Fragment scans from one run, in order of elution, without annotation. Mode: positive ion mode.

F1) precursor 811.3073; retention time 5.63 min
DOMINANT, 30-100% | 425.1351
INTERMEDIATE, 10-30% | 303.0802,336.8734,361.0095,385.8478,386.9654,410.1788,426.1367,427.1244,430.3119,461.2558,471.1013,616.0305,622.0098,641.0216,680.9615
MINOR, 0-10% | 169.1287,236.8235,253.1117,253.7794,294.1425,413.2603

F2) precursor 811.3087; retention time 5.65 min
DOMINANT, 30-100% | 425.1354
INTERMEDIATE, 10-30% | 426.1399,427.1398
MINOR, 0-10% | 102.0655,184.0749,190.0123,272.0231,278.9516,303.9776,390.4775,409.1544,420.7746,429.1504,553.7868,594.8680,623.0126,630.1079,630.1478,669.1149,714.0023,763.1996,769.4397

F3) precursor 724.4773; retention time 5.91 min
DOMINANT, 30-100% | 437.1941
INTERMEDIATE, 10-30% | 438.2019,439.2093
MINOR, 0-10% | 130.0905,149.1258,155.0682,169.0981,173.1338,236.9067,277.0528,340.7491,342.0162,347.0489,365.0592,410.3047,525.9848,542.5110,543.4969,553.8249,564.9625,594.1757,606.5517

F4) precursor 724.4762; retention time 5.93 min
DOMINANT, 30-100% | 437.1926
INTERMEDIATE, 10-30% | 437.2929,438.1989,439.1945,585.4817,600.1548,623.1517,642.0549
MINOR, 0-10% | 164.9924,175.0378,227.0221,237.0136,310.1956,414.8021,437.0810,443.1988,485.9777,542.4966,583.1885,588.9970,596.8820,646.1968

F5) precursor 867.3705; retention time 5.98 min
DOMINANT, 30-100% | 453.1702,454.1670
INTERMEDIATE, 10-30% | 455.1691
MINOR, 0-10% | 150.1591,229.0150,284.2787,388.8293,415.1419,426.4942,437.1889,451.0298,452.2880,454.2814,467.9445,493.1332,556.8782,576.0765,696.8331,743.4548,809.9686,810.4099,825.3267

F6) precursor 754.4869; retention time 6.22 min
DOMINANT, 30-100% | 184.0723,437.1951
INTERMEDIATE, 10-30% | 86.0955,167.0439,175.1481,178.0407,233.0395,235.0162,327.9547,366.1343,402.9407,435.9469,438.1978,439.2095,468.9556,483.8981,496.9235,505.9461,513.0398,516.8785,546.7548,637.3235

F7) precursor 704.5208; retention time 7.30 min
DOMINANT, 30-100% | 184.0728,563.5037
INTERMEDIATE, 10-30% | 564.5109
MINOR, 0-10% | 124.9950,133.0823,135.1145,185.0771,251.2392,294.2801,565.5114,605.5535

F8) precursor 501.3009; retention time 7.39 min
DOMINANT, 30-100% | 461.2657
INTERMEDIATE, 10-30% | 291.2376,340.1509,341.3051,359.1980,359.2235,443.2554,485.3433
MINOR, 0-10% | 121.0610,164.0108,173.1022,184.0707,195.0030,209.1171,265.1624,271.1649,340.3159,353.1969,366.3324,419.1901,444.2581,462.2679

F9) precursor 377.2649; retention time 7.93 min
DOMINANT, 30-100% | 119.0462,119.0831,124.0893,155.9306,165.0664,177.0475,181.0693,182.0824,182.1113,183.0784,183.0999,185.0849,195.0874,222.8956,241.0919,279.0379,281.1904,295.1187,295.1529,354.1089,361.3575,374.8002

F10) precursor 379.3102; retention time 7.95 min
DOMINANT, 30-100% | 379.3116
INTERMEDIATE, 10-30% | 106.0685,147.1176,169.0694,182.0818,183.0923,189.1911,195.0899,331.2206,365.9556
MINOR, 0-10% | 112.1078,114.0653,136.0498,136.9277,182.1601,184.9173,241.1938,321.9241,372.6790

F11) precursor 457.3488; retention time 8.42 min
DOMINANT, 30-100% | 457.3459
INTERMEDIATE, 10-30% | 92.0531,137.0555,143.0827,162.1245,252.2396,257.0038,295.1867,350.3257,383.3413,422.2066,438.3344
MINOR, 0-10% | 72.9949,113.0568,144.0760,151.0909,155.0047,166.0612,189.0296,331.2131,369.2291,382.3437

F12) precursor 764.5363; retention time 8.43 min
DOMINANT, 30-100% | 184.0719,575.5013,627.5348
INTERMEDIATE, 10-30% | 111.1122,122.1020,124.1180,124.9998,127.9047,137.0555,153.1307,185.0766,204.0904,249.9088,311.2568,341.3081,342.1874,509.4078,510.3011,576.4985,617.5142,644.5395,647.4193

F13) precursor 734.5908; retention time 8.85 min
DOMINANT, 30-100% | 184.0715
INTERMEDIATE, 10-30% | 93.0688,95.0857,120.9641,139.0879,140.0672,155.1151,307.3070,320.7733,325.2785,349.1924,390.2538,451.3757,532.9276,549.4838,575.5037,577.5092,589.5284,590.5171,590.5999,591.4857,607.4377

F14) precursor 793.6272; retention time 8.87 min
DOMINANT, 30-100% | 184.0724,221.1749,236.1590,250.1768,266.1715
INTERMEDIATE, 10-30% | 117.8823,161.0130,185.0864,195.0017,222.1841,237.1728,251.1816,253.1755,342.3359,367.7797,405.3508,406.2909,408.3098,409.3202,605.5479,606.5525,740.5231

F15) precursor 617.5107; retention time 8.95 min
DOMINANT, 30-100% | 617.5093
INTERMEDIATE, 10-30% | 229.9848,281.1838,615.5839
MINOR, 0-10% | 96.0164,106.0480,114.9225,152.0921,177.1692,207.0948,231.0925,232.0787,275.1994,277.1517,301.2064,314.2629,339.2825,375.1814,489.3049,557.3336,559.4521,615.4136

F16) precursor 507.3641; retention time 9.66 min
DOMINANT, 30-100% | 507.3621
INTERMEDIATE, 10-30% | 139.1089,195.1292,238.2176,250.1825,278.0359,284.1112,292.2877,331.2097,360.3681,389.4057,410.2638,431.2365,436.0507,469.3431,505.3605
MINOR, 0-10% | 175.0718,205.0857,245.1459,313.2698,330.9457,331.1700

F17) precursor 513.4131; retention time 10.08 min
DOMINANT, 30-100% | 513.4143
INTERMEDIATE, 10-30% | 93.0691,106.9613,121.0592,124.0831,149.1334
MINOR, 0-10% | 142.9312,215.1711,235.0963,239.2320,283.2685,318.7872,324.2871,325.1575,332.1450,332.9461,369.3529,371.2234,448.9477,464.9239,493.4043,511.4768

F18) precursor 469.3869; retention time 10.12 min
DOMINANT, 30-100% | 469.3883
INTERMEDIATE, 10-30% | 260.1661,266.2841
MINOR, 0-10% | 90.9695,153.0452,171.0634,176.0680,177.7866,202.1589,282.0518,284.2829,323.1888,323.2888,354.3417,399.3745,406.6973,431.2914,433.2462,437.9592,443.3211,466.3734,466.5421

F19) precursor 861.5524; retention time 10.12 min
DOMINANT, 30-100% | 415.1757,416.1855,471.2359,527.2994,563.2202,581.2362
INTERMEDIATE, 10-30% | 162.1225,166.0977,184.0692,321.1337,472.2397,511.0755,528.3058,529.3005,582.2405,619.2913,637.2951,638.3110,675.3597,732.4197,749.4473,861.5453

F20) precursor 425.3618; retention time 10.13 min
DOMINANT, 30-100% | 425.3594
INTERMEDIATE, 10-30% | 82.0602,105.0620,213.0740,343.3161,365.1476,396.3815
MINOR, 0-10% | 145.0759,184.8857,303.2307,308.1171,310.3473,321.2411,333.1241,340.7170,349.1973,423.3451

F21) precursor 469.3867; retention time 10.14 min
DOMINANT, 30-100% | 469.3867
INTERMEDIATE, 10-30% | 140.1454,187.1006,203.1950,238.0469,266.2812,286.0726,326.3202,383.3328,384.8393,454.2071
MINOR, 0-10% | 271.1986,338.3874,348.1729,354.3273,368.3530,400.3808,429.3458,433.3545,461.8049,467.3433,467.8477

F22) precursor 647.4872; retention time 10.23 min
DOMINANT, 30-100% | 647.4853
INTERMEDIATE, 10-30% | 137.0746,184.9853,291.0866,314.2791,335.2149,445.2735,566.9019,623.9123,643.5328,644.4609,645.5084
MINOR, 0-10% | 227.2022,275.2164,392.1259,393.3116,455.3975,591.4901,592.8784,602.5201,645.4675,645.5286

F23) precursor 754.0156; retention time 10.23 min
DOMINANT, 30-100% | 184.0725
INTERMEDIATE, 10-30% | 132.0992,145.0843,164.0070,337.2760,588.4074,615.4861,709.5100,751.4791
MINOR, 0-10% | 87.0400,113.8470,157.1198,201.1229,203.1235,204.1251,229.1388,234.1825,256.1927,392.2991,611.5364,656.5576,752.0206

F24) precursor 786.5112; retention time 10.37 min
DOMINANT, 30-100% | 184.0709,786.5134
INTERMEDIATE, 10-30% | 726.4832
MINOR, 0-10% | 95.0797,115.0823,116.0632,123.0396,145.0871,146.9800,164.0029,165.9997,184.2204,265.2474,315.2783,346.1546,475.7293,526.3164,575.5133,640.3828,650.5253,666.4987,782.5580

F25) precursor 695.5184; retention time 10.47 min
DOMINANT, 30-100% | 320.1491,551.5024
INTERMEDIATE, 10-30% | 104.9987,110.1028,166.0542,181.1795,184.0687,274.1439,284.1255,292.1581,297.2715,302.1349,307.2868,309.3112,319.7744,320.0518,376.2089,490.1244,495.3664,551.6805,552.5092,692.4904

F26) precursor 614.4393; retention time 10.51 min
DOMINANT, 30-100% | 502.3136,614.4381
INTERMEDIATE, 10-30% | 111.1144,113.1267,141.0665,167.0748,176.0649,178.1124,205.1455,328.3364,339.2893,354.3445,390.1879,446.2761,503.3158,581.3607,611.6137
MINOR, 0-10% | 206.1461,221.1570,283.2943,418.2665,478.3130

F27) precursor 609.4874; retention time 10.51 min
DOMINANT, 30-100% | 204.1379,276.1206
INTERMEDIATE, 10-30% | 87.0423,95.0953,105.0656,155.1101,191.1676,207.0604,220.1382,223.1005,250.8527,256.1762,258.0760,262.2441,278.1719,282.2786,314.9751,322.3915,324.3325,415.3054,425.4008,607.4048

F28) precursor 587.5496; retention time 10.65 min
DOMINANT, 30-100% | 587.5535
MINOR, 0-10% | 99.0736,151.0965,194.9982,276.0352,313.2674,313.3115,314.2639,364.3842,373.1408,420.3561,431.3577,467.2455,487.7247,514.3797,545.3865,578.5861,584.4329,584.5784,585.4785,585.5378,585.6013

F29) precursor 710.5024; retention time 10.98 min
DOMINANT, 30-100% | 641.5085,642.5159
INTERMEDIATE, 10-30% | 133.0867,571.4742,643.5314,644.5271
MINOR, 0-10% | 145.1351,163.1438,164.0069,184.0695,207.2006,278.1388,327.2301,416.2689,465.5441,549.4924,551.5624,565.4938,572.4708,573.4700,641.0527,671.4617

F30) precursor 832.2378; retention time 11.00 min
DOMINANT, 30-100% | 184.0711,239.0959,299.0628,300.0591,355.0683,356.0719
INTERMEDIATE, 10-30% | 207.0289,208.8872,221.0845,240.0959,281.0504,339.2932,357.0695,358.0656,359.0289,360.0290,415.0302,417.0424,503.1055,762.4946,829.5631,830.5723

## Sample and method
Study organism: Homo sapiens
Acquired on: maXis
Study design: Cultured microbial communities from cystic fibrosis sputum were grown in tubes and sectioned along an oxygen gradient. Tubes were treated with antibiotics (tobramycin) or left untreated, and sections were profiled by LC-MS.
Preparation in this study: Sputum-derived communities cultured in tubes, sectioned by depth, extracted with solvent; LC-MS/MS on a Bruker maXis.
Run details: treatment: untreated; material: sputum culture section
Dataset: 3D WinCF Tubes
